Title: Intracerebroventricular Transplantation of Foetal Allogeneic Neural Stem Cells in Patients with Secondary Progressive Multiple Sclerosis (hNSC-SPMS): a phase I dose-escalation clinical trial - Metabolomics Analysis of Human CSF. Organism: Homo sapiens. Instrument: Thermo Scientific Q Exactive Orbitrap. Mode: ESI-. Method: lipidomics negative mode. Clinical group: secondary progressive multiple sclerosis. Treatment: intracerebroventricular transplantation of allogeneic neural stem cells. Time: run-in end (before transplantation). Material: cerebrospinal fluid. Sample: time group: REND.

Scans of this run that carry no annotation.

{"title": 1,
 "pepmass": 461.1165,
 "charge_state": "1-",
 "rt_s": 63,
 "ms2": [[50.919, 3], [60.044, 3], [67.007, 3], [89.041, 86], [239.177, 4], [264.985, 5], [281.015, 32], [282.996, 7], [307.720, 4], [325.028, 5], [339.004, 16], [355.035, 10], [371.067, 100], [421.901, 4], [445.084, 9]]}

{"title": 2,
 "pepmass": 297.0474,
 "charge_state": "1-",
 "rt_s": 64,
 "ms2": [[51.914, 10], [110.063, 13], [149.008, 68], [168.016, 12], [228.996, 13], [264.985, 32], [269.869, 11], [281.016, 25], [297.047, 100]]}

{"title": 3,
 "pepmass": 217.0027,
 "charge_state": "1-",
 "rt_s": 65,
 "ms2": [[59.012, 100], [174.992, 43], [175.135, 2], [217.003, 15]]}

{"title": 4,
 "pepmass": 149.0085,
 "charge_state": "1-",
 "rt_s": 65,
 "ms2": [[52.018, 4], [65.013, 15], [65.997, 9], [74.953, 5], [85.028, 4], [91.029, 8], [96.127, 5], [104.050, 5], [105.045, 7], [131.060, 8], [139.010, 6], [149.009, 100]]}

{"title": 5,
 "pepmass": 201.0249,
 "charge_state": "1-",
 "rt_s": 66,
 "ms2": [[59.012, 100], [157.034, 5], [159.014, 5], [201.025, 12]]}

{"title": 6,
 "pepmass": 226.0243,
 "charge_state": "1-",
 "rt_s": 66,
 "ms2": [[59.012, 2], [93.999, 2], [126.907, 2], [134.176, 2], [204.948, 3], [209.993, 3], [226.026, 100]]}

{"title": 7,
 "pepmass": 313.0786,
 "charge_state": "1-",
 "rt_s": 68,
 "ms2": [[74.989, 11], [91.021, 100], [93.000, 14], [112.028, 4], [205.048, 4]]}

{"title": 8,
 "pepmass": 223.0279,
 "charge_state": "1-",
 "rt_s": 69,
 "ms2": [[74.989, 4], [93.000, 2], [149.009, 3], [206.997, 2], [223.028, 100]]}

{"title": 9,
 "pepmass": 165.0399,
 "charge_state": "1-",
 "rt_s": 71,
 "ms2": [[74.989, 3], [91.021, 4], [93.000, 6], [149.008, 100], [165.040, 14]]}

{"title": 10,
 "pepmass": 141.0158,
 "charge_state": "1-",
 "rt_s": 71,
 "ms2": [[59.012, 100]]}

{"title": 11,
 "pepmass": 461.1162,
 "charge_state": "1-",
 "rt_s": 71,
 "ms2": [[89.041, 75], [101.060, 4], [274.166, 4], [281.016, 27], [283.349, 4], [339.004, 16], [355.034, 7], [357.012, 5], [371.066, 100], [399.471, 4], [445.085, 10], [461.118, 7]]}

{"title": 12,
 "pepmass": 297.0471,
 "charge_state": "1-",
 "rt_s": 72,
 "ms2": [[121.888, 9], [149.009, 51], [223.028, 10], [264.984, 49], [281.016, 18], [297.047, 100]]}

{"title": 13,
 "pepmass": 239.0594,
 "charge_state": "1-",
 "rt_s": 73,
 "ms2": [[74.989, 3], [91.021, 10], [223.028, 100]]}

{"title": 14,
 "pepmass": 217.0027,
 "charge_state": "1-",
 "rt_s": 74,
 "ms2": [[59.012, 100], [111.147, 2], [132.981, 2], [174.992, 35], [193.227, 2], [217.002, 17]]}

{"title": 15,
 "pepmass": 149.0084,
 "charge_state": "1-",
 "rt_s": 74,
 "ms2": [[65.010, 6], [65.013, 17], [65.997, 14], [74.989, 5], [90.917, 5], [91.029, 5], [100.926, 4], [108.044, 6], [110.965, 4], [131.061, 7], [149.008, 100]]}

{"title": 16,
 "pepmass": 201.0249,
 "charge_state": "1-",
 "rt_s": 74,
 "ms2": [[59.012, 100], [157.035, 5], [159.014, 6], [201.025, 10]]}

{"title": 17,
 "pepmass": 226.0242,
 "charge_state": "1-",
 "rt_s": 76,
 "ms2": [[75.085, 3], [128.114, 3], [155.880, 3], [157.100, 3], [226.026, 100]]}

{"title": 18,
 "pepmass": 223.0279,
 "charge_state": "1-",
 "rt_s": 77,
 "ms2": [[74.989, 5], [93.000, 2], [149.009, 4], [206.996, 3], [223.028, 100]]}

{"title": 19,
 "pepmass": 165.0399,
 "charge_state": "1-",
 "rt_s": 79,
 "ms2": [[74.989, 6], [91.021, 4], [93.000, 7], [149.009, 100], [150.008, 2], [165.040, 15]]}

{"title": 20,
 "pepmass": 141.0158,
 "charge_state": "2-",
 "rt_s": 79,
 "ms2": [[59.012, 100]]}

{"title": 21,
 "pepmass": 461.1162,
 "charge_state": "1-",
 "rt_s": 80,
 "ms2": [[75.899, 4], [89.041, 79], [189.995, 4], [281.016, 29], [282.994, 5], [339.005, 13], [355.036, 8], [371.066, 100], [445.085, 11]]}

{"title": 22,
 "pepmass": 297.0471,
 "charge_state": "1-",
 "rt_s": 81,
 "ms2": [[143.898, 10], [149.008, 92], [264.985, 46], [281.017, 33], [282.997, 11], [297.047, 100]]}

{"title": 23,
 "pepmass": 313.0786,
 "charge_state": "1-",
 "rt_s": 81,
 "ms2": [[74.989, 8], [91.021, 100], [93.000, 13], [150.182, 4], [161.835, 4]]}

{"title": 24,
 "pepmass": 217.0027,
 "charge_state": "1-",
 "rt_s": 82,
 "ms2": [[59.012, 100], [131.101, 3], [174.991, 38], [217.002, 17]]}

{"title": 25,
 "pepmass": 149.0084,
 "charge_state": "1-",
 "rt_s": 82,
 "ms2": [[65.013, 10], [65.997, 8], [74.990, 5], [91.029, 4], [93.000, 7], [149.009, 100]]}

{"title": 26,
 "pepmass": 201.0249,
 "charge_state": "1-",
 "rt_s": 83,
 "ms2": [[59.012, 100], [157.035, 5], [159.014, 6], [201.025, 12]]}

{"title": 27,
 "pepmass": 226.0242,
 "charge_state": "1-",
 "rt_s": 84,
 "ms2": [[74.989, 4], [79.011, 2], [151.005, 2], [190.149, 2], [202.905, 2], [226.026, 100]]}

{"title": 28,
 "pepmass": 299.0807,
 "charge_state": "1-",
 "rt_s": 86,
 "ms2": [[59.012, 100], [149.008, 22], [150.988, 5], [167.020, 3], [223.028, 4], [239.059, 13], [282.995, 25]]}

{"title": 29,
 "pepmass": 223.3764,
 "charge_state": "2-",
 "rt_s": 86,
 "ms2": [[74.989, 100], [93.000, 44], [149.008, 58], [206.997, 23], [241.038, 26]]}

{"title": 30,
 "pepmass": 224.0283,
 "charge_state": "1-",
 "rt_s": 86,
 "ms2": [[59.966, 1], [74.989, 4], [75.989, 2], [93.000, 2], [149.009, 1], [150.008, 2], [207.997, 2], [224.028, 100]]}
